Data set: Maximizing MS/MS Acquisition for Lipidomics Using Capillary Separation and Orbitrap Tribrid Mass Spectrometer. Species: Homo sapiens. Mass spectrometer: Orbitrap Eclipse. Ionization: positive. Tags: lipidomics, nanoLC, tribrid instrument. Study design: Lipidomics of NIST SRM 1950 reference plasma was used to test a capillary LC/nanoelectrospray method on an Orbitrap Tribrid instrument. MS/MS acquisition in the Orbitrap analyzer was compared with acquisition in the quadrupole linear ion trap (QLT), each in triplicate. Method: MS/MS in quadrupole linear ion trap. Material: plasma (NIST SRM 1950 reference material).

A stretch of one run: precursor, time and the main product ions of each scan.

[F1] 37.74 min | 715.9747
# m/z | intensity (%)
356.798 | 44
372.725 | 10
384.736 | 100
399.817 | 33
400.839 | 16
426.819 | 96
440.832 | 9
441.819 | 45
466.917 | 7
467.778 | 11
468.872 | 89
472.764 | 13
483.809 | 45
484.859 | 10
495.794 | 10
510.963 | 91
514.818 | 60
515.839 | 13
521.913 | 14
526.965 | 7
536.864 | 8
542.842 | 53
549.922 | 7
564.022 | 14
564.921 | 16
578.916 | 73
591.914 | 34
605.986 | 52

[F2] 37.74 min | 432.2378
# m/z | intensity (%)
119.126 | 100
135.016 | 28
147.002 | 6
361.864 | 4
362.183 | 4

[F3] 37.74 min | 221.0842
# m/z | intensity (%)
72.974 | 14
75.029 | 8
91.026 | 17
93.039 | 10
96.984 | 4
121.136 | 5
135.031 | 4
149.003 | 100
162.983 | 5
176.978 | 7
180.972 | 4
208.916 | 6

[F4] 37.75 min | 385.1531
# m/z | intensity (%)
73.047 | 23
73.979 | 11
91.017 | 16
99.061 | 12
149.015 | 32
150.927 | 21
161.846 | 13
167.013 | 28
220.993 | 26
223.016 | 45
225.070 | 62
226.116 | 35
227.033 | 100
228.841 | 21
238.989 | 25
240.054 | 12
241.058 | 35
246.005 | 10
263.971 | 13
297.057 | 14
298.102 | 20
299.045 | 18
301.042 | 28
315.178 | 10
327.177 | 12
331.099 | 12
358.740 | 57
369.996 | 12

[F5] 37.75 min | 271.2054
# m/z | intensity (%)
56.931 | 50
67.014 | 22
68.945 | 42
70.986 | 34
81.017 | 33
82.956 | 24
88.107 | 48
95.050 | 40
99.003 | 30
106.934 | 21
109.035 | 33
119.068 | 20
121.020 | 22
130.142 | 51
141.147 | 22
142.100 | 100
146.995 | 32
159.162 | 22
169.081 | 39
170.911 | 25
183.161 | 20
187.118 | 30
197.070 | 30
201.057 | 35
211.063 | 21
215.259 | 24
229.028 | 59
253.278 | 21

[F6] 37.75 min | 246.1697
# m/z | intensity (%)
54.970 | 17
69.067 | 74
72.945 | 6
83.059 | 14
85.018 | 6
94.980 | 8
97.133 | 7
99.014 | 12
100.003 | 5
101.109 | 11
106.992 | 6
110.989 | 6
115.084 | 100
118.965 | 9
131.842 | 10
134.905 | 5
143.873 | 5
145.893 | 6
162.014 | 28
163.825 | 5
164.201 | 6
175.092 | 5
183.077 | 8
192.914 | 8
204.234 | 5
217.779 | 8
218.086 | 15
228.084 | 7

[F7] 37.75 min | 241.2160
# m/z | intensity (%)
54.988 | 91
57.057 | 92
68.971 | 100
71.040 | 39
78.955 | 18
80.990 | 25
83.053 | 69
84.987 | 44
93.055 | 26
95.058 | 55
97.011 | 57
100.131 | 21
100.951 | 18
105.038 | 64
109.046 | 72
111.094 | 38
113.049 | 35
119.048 | 19
121.009 | 46
122.996 | 21
156.997 | 44
167.111 | 39
181.027 | 44
185.147 | 50
195.062 | 50
198.983 | 48
212.994 | 45
223.094 | 67

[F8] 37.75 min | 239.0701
# m/z | intensity (%)
56.981 | 27
58.919 | 6
68.920 | 13
71.029 | 6
73.031 | 21
81.028 | 10
82.986 | 5
84.938 | 5
89.039 | 21
91.038 | 36
95.000 | 16
97.082 | 7
105.063 | 18
107.124 | 5
109.057 | 12
121.109 | 5
122.960 | 13
133.086 | 9
137.070 | 7
151.134 | 5
161.042 | 5
162.979 | 8
165.073 | 4
179.096 | 7
197.040 | 9
210.979 | 4
221.061 | 50
239.066 | 100

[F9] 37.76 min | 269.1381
# m/z | intensity (%)
55.898 | 10
56.951 | 40
69.071 | 14
71.079 | 18
80.986 | 6
82.043 | 5
83.007 | 8
85.014 | 7
95.066 | 5
97.119 | 5
99.009 | 100
100.063 | 45
109.071 | 6
113.922 | 5
123.128 | 7
153.927 | 8
158.038 | 17
164.095 | 4
168.016 | 7
181.988 | 6
196.085 | 6
214.171 | 4
224.233 | 4
228.147 | 7

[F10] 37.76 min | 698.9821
# m/z | intensity (%)
73.042 | 18
148.962 | 41
167.041 | 34
221.015 | 84
222.041 | 30
225.024 | 100
225.966 | 43
239.007 | 100
239.944 | 48
281.006 | 25
295.071 | 43
296.104 | 60
299.034 | 80
299.769 | 22
300.146 | 28
312.962 | 16
369.115 | 39
370.108 | 32
398.713 | 9
430.845 | 28
472.850 | 11
473.260 | 11
514.872 | 12
515.323 | 10
533.002 | 41
557.046 | 59
592.990 | 10
635.100 | 37

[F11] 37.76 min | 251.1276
# m/z | intensity (%)
56.961 | 16
58.990 | 100
83.013 | 4
95.053 | 15
98.961 | 23
120.118 | 7
121.163 | 4
149.018 | 26
153.000 | 10
195.158 | 4
233.069 | 13

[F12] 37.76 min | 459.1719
# m/z | intensity (%)
73.032 | 29
91.015 | 15
95.042 | 8
102.116 | 16
119.022 | 15
123.067 | 9
135.017 | 8
148.977 | 59
150.062 | 15
158.998 | 100
166.972 | 40
168.081 | 23
221.048 | 28
222.174 | 38
224.988 | 65
225.844 | 12
226.145 | 21
226.767 | 8
239.026 | 43
240.041 | 44
296.117 | 8
299.124 | 33
299.968 | 25
300.326 | 23
310.308 | 11
370.054 | 14
375.751 | 11
383.296 | 84

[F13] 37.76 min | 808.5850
# m/z | intensity (%)
86.122 | 7
146.915 | 5
184.107 | 100
625.588 | 16
749.577 | 9

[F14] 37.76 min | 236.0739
# m/z | intensity (%)
55.952 | 10
56.962 | 31
58.081 | 10
59.026 | 5
74.002 | 4
77.046 | 11
95.069 | 45
104.075 | 14
105.056 | 9
133.008 | 6
135.068 | 8
140.875 | 56
159.004 | 4
179.053 | 10
180.119 | 33
200.107 | 5
218.118 | 6
219.019 | 100

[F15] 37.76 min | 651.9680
# m/z | intensity (%)
264.177 | 24
265.070 | 6
355.697 | 10
356.065 | 7
382.470 | 7
383.879 | 37
399.016 | 7
399.729 | 15
426.118 | 17
440.819 | 26
467.860 | 58
482.567 | 5
482.973 | 30
509.963 | 75
513.624 | 6
524.844 | 36
525.312 | 6
542.054 | 11
552.020 | 100
557.104 | 9
583.875 | 12
584.195 | 15

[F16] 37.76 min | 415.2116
# m/z | intensity (%)
70.948 | 10
73.092 | 6
73.999 | 12
85.101 | 4
101.024 | 4
102.076 | 4
110.963 | 7
119.119 | 100
120.072 | 66
128.993 | 12
216.164 | 6
344.858 | 4
345.821 | 4
346.204 | 6

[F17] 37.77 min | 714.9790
# m/z | intensity (%)
120.983 | 16
355.784 | 25
369.311 | 28
382.814 | 10
383.722 | 56
397.816 | 14
399.966 | 24
425.176 | 12
425.692 | 56
426.081 | 34
440.768 | 38
466.778 | 12
467.863 | 63
482.830 | 34
483.680 | 9
509.874 | 100
513.886 | 30
525.911 | 10
535.857 | 13
536.398 | 9
536.859 | 10
541.830 | 36
546.961 | 9
563.175 | 12
563.958 | 16
577.938 | 63
590.977 | 24
605.005 | 46

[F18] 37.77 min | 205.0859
# m/z | intensity (%)
54.894 | 15
56.964 | 20
57.998 | 11
82.874 | 18
88.003 | 20
93.888 | 12
95.977 | 15
97.115 | 23
104.868 | 14
111.071 | 13
115.967 | 16
117.968 | 23
122.032 | 33
122.978 | 25
124.136 | 22
128.144 | 14
132.957 | 13
146.115 | 40
148.987 | 17
149.976 | 100
160.116 | 16
161.980 | 18
163.044 | 13
163.999 | 34
164.985 | 15
177.786 | 16
178.160 | 17
188.101 | 32

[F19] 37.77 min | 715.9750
# m/z | intensity (%)
356.673 | 21
357.665 | 18
384.950 | 24
385.398 | 16
385.829 | 81
399.858 | 20
400.907 | 36
425.847 | 17
426.809 | 34
428.070 | 39
441.755 | 39
443.013 | 19
468.955 | 22
469.816 | 87
484.693 | 52
494.937 | 20
510.857 | 28
511.877 | 100
515.671 | 27
515.990 | 32
516.680 | 20
522.825 | 53
537.981 | 17
543.868 | 40
565.015 | 29
580.072 | 79
592.958 | 22
606.977 | 52

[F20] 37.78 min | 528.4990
# m/z | intensity (%)
102.138 | 21
103.108 | 6
104.142 | 75
184.069 | 100
511.474 | 20

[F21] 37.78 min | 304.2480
# m/z | intensity (%)
54.996 | 4
69.093 | 36
82.996 | 5
99.029 | 8
111.124 | 100
113.040 | 14
143.087 | 5
243.926 | 6
286.143 | 7

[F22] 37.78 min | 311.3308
# m/z | intensity (%)
56.967 | 15
69.078 | 12
71.052 | 7
73.072 | 25
83.102 | 9
85.028 | 6
91.101 | 24
97.062 | 9
135.095 | 4
221.064 | 94
224.978 | 51
227.015 | 9
238.898 | 100
239.269 | 27
293.135 | 4

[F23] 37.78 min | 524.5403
# m/z | intensity (%)
71.018 | 5
85.964 | 8
109.013 | 6
184.020 | 100
370.866 | 12
398.828 | 40
440.969 | 7
482.834 | 8
506.325 | 17

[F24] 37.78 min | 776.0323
# m/z | intensity (%)
184.085 | 9
315.275 | 20
356.705 | 19
384.766 | 57
400.806 | 25
425.767 | 9
426.846 | 74
441.783 | 31
442.872 | 15
467.950 | 15
468.880 | 77
472.850 | 9
483.792 | 33
484.804 | 13
495.760 | 13
510.897 | 100
514.912 | 53
515.782 | 19
525.879 | 21
526.918 | 24
537.764 | 9
542.951 | 68
552.995 | 19
564.922 | 13
579.009 | 56
591.893 | 25
606.002 | 34
716.133 | 76

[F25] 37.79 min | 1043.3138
# m/z | intensity (%)
356.078 | 14
356.726 | 19
371.806 | 7
383.933 | 7
384.813 | 54
398.822 | 14
399.871 | 9
400.327 | 9
426.855 | 38
440.825 | 9
467.762 | 12
469.025 | 38
483.867 | 34
510.333 | 9
510.745 | 17
511.208 | 9
522.997 | 7
525.919 | 22
526.471 | 8
552.135 | 14
552.911 | 100
553.365 | 19
557.673 | 19
585.096 | 9
646.293 | 7
698.725 | 20
871.017 | 7
928.049 | 9

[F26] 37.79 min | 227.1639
# m/z | intensity (%)
54.934 | 100
57.023 | 10
68.970 | 9
71.084 | 4
72.998 | 18
83.094 | 59
95.042 | 8
96.994 | 5
100.095 | 12
107.109 | 4
109.113 | 5
121.122 | 8
123.062 | 5
135.096 | 5
209.068 | 9

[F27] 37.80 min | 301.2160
# m/z | intensity (%)
56.973 | 52
69.001 | 29
83.096 | 21
85.038 | 22
99.037 | 43
104.925 | 31
109.010 | 26
111.143 | 19
113.053 | 29
119.013 | 21
123.077 | 21
131.064 | 19
133.095 | 67
146.878 | 31
171.010 | 23
173.121 | 63
175.079 | 19
177.221 | 20
185.018 | 27
191.123 | 18
199.130 | 35
213.014 | 26
227.011 | 20
240.866 | 19
245.078 | 18
254.998 | 37
255.322 | 37
283.055 | 100

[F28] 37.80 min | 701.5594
# m/z | intensity (%)
84.902 | 7
85.972 | 5
89.125 | 11
124.914 | 4
133.097 | 8
184.147 | 100
185.103 | 23
196.930 | 4
224.968 | 6
227.089 | 7
228.820 | 7
241.047 | 4
264.241 | 5
299.046 | 7
326.229 | 6
354.990 | 10
371.113 | 6
386.148 | 5
455.086 | 4

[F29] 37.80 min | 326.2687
# m/z | intensity (%)
59.003 | 100
59.978 | 5
62.062 | 8
69.083 | 9
71.046 | 20
82.962 | 11
86.007 | 9
88.059 | 26
89.016 | 23
95.027 | 9
97.009 | 8
100.916 | 6
117.083 | 10
121.022 | 26
123.085 | 7
141.008 | 5
152.059 | 7
165.152 | 6
175.109 | 5
182.909 | 14
207.133 | 6
209.978 | 6
221.213 | 6
235.263 | 6
242.029 | 55
284.081 | 17
291.038 | 7
308.121 | 5

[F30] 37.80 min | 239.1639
# m/z | intensity (%)
54.975 | 10
56.935 | 52
58.975 | 9
66.992 | 14
69.082 | 11
70.958 | 16
73.069 | 45
81.029 | 16
83.110 | 12
85.075 | 15
89.044 | 33
91.034 | 85
95.088 | 21
104.943 | 56
109.135 | 18
119.153 | 14
120.931 | 11
123.034 | 21
133.063 | 21
137.172 | 16
148.968 | 9
154.990 | 8
163.053 | 13
165.018 | 17
179.177 | 11
183.055 | 21
197.253 | 11
221.061 | 100

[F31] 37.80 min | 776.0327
# m/z | intensity (%)
142.008 | 9
359.081 | 14
385.982 | 10
386.696 | 42
401.657 | 18
427.784 | 13
428.868 | 66
443.898 | 14
458.838 | 10
468.908 | 12
470.840 | 49
474.716 | 16
485.750 | 26
511.967 | 17
512.894 | 100
513.415 | 20
516.718 | 40
517.964 | 15
523.979 | 10
528.772 | 11
544.810 | 44
555.030 | 15
565.799 | 10
580.800 | 48
581.165 | 26
593.867 | 17
607.942 | 24
718.027 | 65

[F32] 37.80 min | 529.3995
# m/z | intensity (%)
103.079 | 5
104.132 | 72
184.011 | 100
511.359 | 15

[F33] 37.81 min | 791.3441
# m/z | intensity (%)
86.067 | 6
147.006 | 4
183.994 | 100
314.312 | 32
315.352 | 53
609.625 | 4
733.735 | 5
775.375 | 12

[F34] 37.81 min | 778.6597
# m/z | intensity (%)
86.042 | 9
147.000 | 17
184.137 | 27
227.078 | 21
237.136 | 8
239.085 | 26
242.991 | 21
255.075 | 26
271.084 | 100
387.457 | 12
479.430 | 41
479.786 | 8
491.308 | 71
493.565 | 13
507.445 | 30
513.910 | 9
519.566 | 17
535.609 | 18
547.369 | 9
589.501 | 13
595.295 | 8
595.647 | 18
654.703 | 36
718.782 | 7
719.276 | 9
719.617 | 7
760.923 | 7
761.447 | 8

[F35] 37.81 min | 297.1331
# m/z | intensity (%)
54.980 | 17
57.021 | 46
68.928 | 24
71.014 | 13
72.968 | 23
75.017 | 7
82.978 | 13
85.050 | 12
91.052 | 19
92.995 | 12
95.093 | 9
97.099 | 14
111.121 | 9
121.020 | 8
122.993 | 7
125.095 | 8
133.091 | 7
149.033 | 8
199.061 | 11
225.056 | 36
226.119 | 22
227.007 | 100
228.833 | 9
229.213 | 11
237.165 | 7
279.219 | 7
281.161 | 17
282.999 | 21

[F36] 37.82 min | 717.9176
# m/z | intensity (%)
184.028 | 100
358.772 | 31
384.713 | 20
400.777 | 38
402.061 | 25
428.810 | 56
442.989 | 28
443.734 | 19
444.235 | 20
467.712 | 21
468.990 | 18
470.820 | 48
484.908 | 22
485.499 | 24
485.899 | 31
495.793 | 24
509.994 | 20
511.950 | 19
512.800 | 66
523.901 | 40
544.846 | 28
552.089 | 19
565.979 | 41
566.809 | 21
580.919 | 70
593.951 | 45
608.018 | 18
661.610 | 19

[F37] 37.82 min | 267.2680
# m/z | intensity (%)
54.919 | 15
57.024 | 100
68.959 | 20
81.018 | 14
83.053 | 18
85.022 | 9
95.025 | 18
97.116 | 22
99.024 | 26
100.981 | 10
105.005 | 10
107.115 | 11
109.070 | 28
111.099 | 12
121.070 | 12
123.008 | 22
133.176 | 17
137.149 | 11
147.101 | 10
149.087 | 17
150.966 | 19
153.144 | 12
165.083 | 14
169.093 | 11
193.091 | 13
207.169 | 9
221.195 | 11
249.049 | 19

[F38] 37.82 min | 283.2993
# m/z | intensity (%)
54.901 | 11
88.101 | 37
142.090 | 100

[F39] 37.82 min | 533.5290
# m/z | intensity (%)
56.985 | 23
68.968 | 31
73.048 | 18
81.064 | 20
83.029 | 46
85.050 | 20
95.113 | 31
97.030 | 60
109.046 | 15
111.121 | 42
121.100 | 24
122.999 | 23
125.075 | 19
135.159 | 37
138.989 | 23
149.051 | 32
153.025 | 20
157.032 | 20
163.131 | 19
167.087 | 25
185.074 | 14
191.094 | 18
219.218 | 100
221.093 | 37
225.095 | 15
237.240 | 60
239.234 | 35
255.053 | 22

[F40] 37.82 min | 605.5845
# m/z | intensity (%)
69.056 | 5
71.061 | 4
81.049 | 10
85.042 | 5
95.042 | 12
97.133 | 7
121.132 | 7
225.110 | 5
264.294 | 7
265.229 | 13
272.199 | 5
299.341 | 92
346.359 | 100
415.886 | 5
570.635 | 87
571.267 | 4
587.577 | 6

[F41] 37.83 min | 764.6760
# m/z | intensity (%)
81.049 | 11
86.033 | 11
95.064 | 13
102.125 | 52
109.113 | 18
123.112 | 19
135.094 | 10
184.066 | 100
185.077 | 32
186.122 | 21
194.916 | 19
203.130 | 16
465.417 | 50
465.895 | 16
467.397 | 16
491.300 | 73
493.431 | 21
495.503 | 21
519.421 | 17
523.616 | 10
549.473 | 13
575.375 | 28
577.679 | 53
623.355 | 17
623.795 | 11
640.575 | 26
705.511 | 24
764.666 | 77

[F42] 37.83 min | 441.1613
# m/z | intensity (%)
56.977 | 5
68.998 | 7
71.062 | 6
95.084 | 6
99.036 | 100
102.011 | 5
109.101 | 5
111.102 | 9
120.994 | 7
123.141 | 7
127.113 | 6
135.016 | 5
149.197 | 7
153.014 | 7
158.989 | 28
181.027 | 9
202.184 | 7
203.122 | 5
265.206 | 7
311.986 | 5
315.260 | 12
329.221 | 7
352.161 | 34
356.898 | 19
381.115 | 14
381.429 | 13
385.326 | 7
398.799 | 9

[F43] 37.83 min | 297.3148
# m/z | intensity (%)
54.977 | 20
56.978 | 44
69.003 | 30
70.980 | 18
73.021 | 26
74.937 | 7
81.107 | 14
83.085 | 28
85.075 | 11
91.081 | 20
93.120 | 10
94.981 | 11
97.059 | 15
109.146 | 10
111.114 | 12
121.054 | 16
133.123 | 9
135.085 | 8
138.925 | 8
225.062 | 34
226.055 | 25
227.058 | 100
228.973 | 18
241.105 | 7
279.251 | 7
281.059 | 18
282.762 | 10
283.078 | 13

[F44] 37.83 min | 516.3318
# m/z | intensity (%)
56.964 | 16
74.070 | 6
83.866 | 7
85.002 | 22
88.074 | 10
90.030 | 7
91.020 | 5
96.939 | 7
106.964 | 6
107.880 | 7
119.139 | 66
126.978 | 22
135.052 | 6
147.061 | 6
155.012 | 12
262.213 | 5
327.183 | 38
328.133 | 6
355.276 | 100
369.295 | 7
385.197 | 5
392.739 | 5
417.923 | 6
452.528 | 8
474.209 | 7
481.249 | 6
498.479 | 8
516.337 | 97

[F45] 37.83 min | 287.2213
# m/z | intensity (%)
54.969 | 33
56.989 | 45
62.922 | 16
68.993 | 86
81.059 | 33
83.111 | 20
93.042 | 17
94.980 | 19
98.909 | 57
109.127 | 31
110.995 | 100
125.135 | 23
133.116 | 31
135.123 | 35
143.019 | 17
147.170 | 24
149.046 | 33
159.150 | 16
161.065 | 28
163.078 | 23
175.029 | 22
185.127 | 20
203.007 | 24
225.141 | 21
227.078 | 38
245.127 | 22
268.900 | 23
269.268 | 49

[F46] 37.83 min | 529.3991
# m/z | intensity (%)
81.004 | 6
102.100 | 15
103.115 | 14
104.045 | 58
105.097 | 16
120.883 | 5
127.061 | 4
184.052 | 100
185.118 | 33
258.156 | 4
259.266 | 5
285.056 | 4
346.684 | 4
369.360 | 41
512.352 | 14
512.787 | 12
513.375 | 4

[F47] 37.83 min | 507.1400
# m/z | intensity (%)
56.961 | 8
85.100 | 9
88.979 | 7
97.016 | 7
104.060 | 22
123.039 | 100
123.979 | 25
128.870 | 8
237.191 | 8
315.246 | 6
320.207 | 8
343.825 | 7
353.737 | 16
354.038 | 8
367.650 | 11
381.132 | 8
381.684 | 59
382.092 | 17
410.982 | 13
411.937 | 33
412.379 | 10
418.408 | 8
423.448 | 18
423.838 | 17
424.284 | 21
463.113 | 7
490.223 | 17
491.593 | 8

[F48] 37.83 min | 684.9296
# m/z | intensity (%)
72.976 | 25
91.100 | 9
149.030 | 11
221.041 | 15
221.967 | 15
225.180 | 12
239.089 | 29
240.027 | 12
284.945 | 17
298.775 | 9
300.101 | 7
341.277 | 11
342.061 | 16
343.886 | 13
354.980 | 41
356.051 | 54
358.976 | 57
360.019 | 100
369.402 | 15
418.993 | 8
429.014 | 41
430.144 | 57
511.054 | 8
518.804 | 15
519.158 | 8
533.054 | 7
552.937 | 16
620.897 | 14

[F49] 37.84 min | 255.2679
# m/z | intensity (%)
54.940 | 37
57.006 | 100
69.063 | 73
71.087 | 28
81.087 | 16
85.015 | 24
96.895 | 14
99.004 | 26
109.008 | 25
111.081 | 20
114.115 | 17
121.030 | 21
123.152 | 18
125.055 | 13
134.913 | 15
137.025 | 12
139.008 | 19
142.068 | 13
149.128 | 25
157.057 | 20
159.007 | 25
167.029 | 17
171.095 | 16
180.967 | 13
191.030 | 12
195.207 | 30
199.079 | 38
237.155 | 23

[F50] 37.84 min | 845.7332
# m/z | intensity (%)
71.040 | 31
95.073 | 31
97.086 | 36
146.881 | 25
171.038 | 21
177.143 | 27
184.119 | 100
244.052 | 21
264.252 | 38
354.040 | 26
435.187 | 25
512.777 | 21
547.609 | 22
548.536 | 53
548.937 | 27
549.571 | 23
550.538 | 27
572.500 | 26
575.498 | 50
577.041 | 22
589.152 | 37
593.272 | 32
599.430 | 67
600.471 | 24
602.442 | 27
769.763 | 24
799.529 | 22
817.773 | 24

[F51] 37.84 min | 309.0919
# m/z | intensity (%)
58.970 | 100
69.000 | 4
82.998 | 6
95.032 | 6
117.062 | 7
121.101 | 5
123.064 | 36
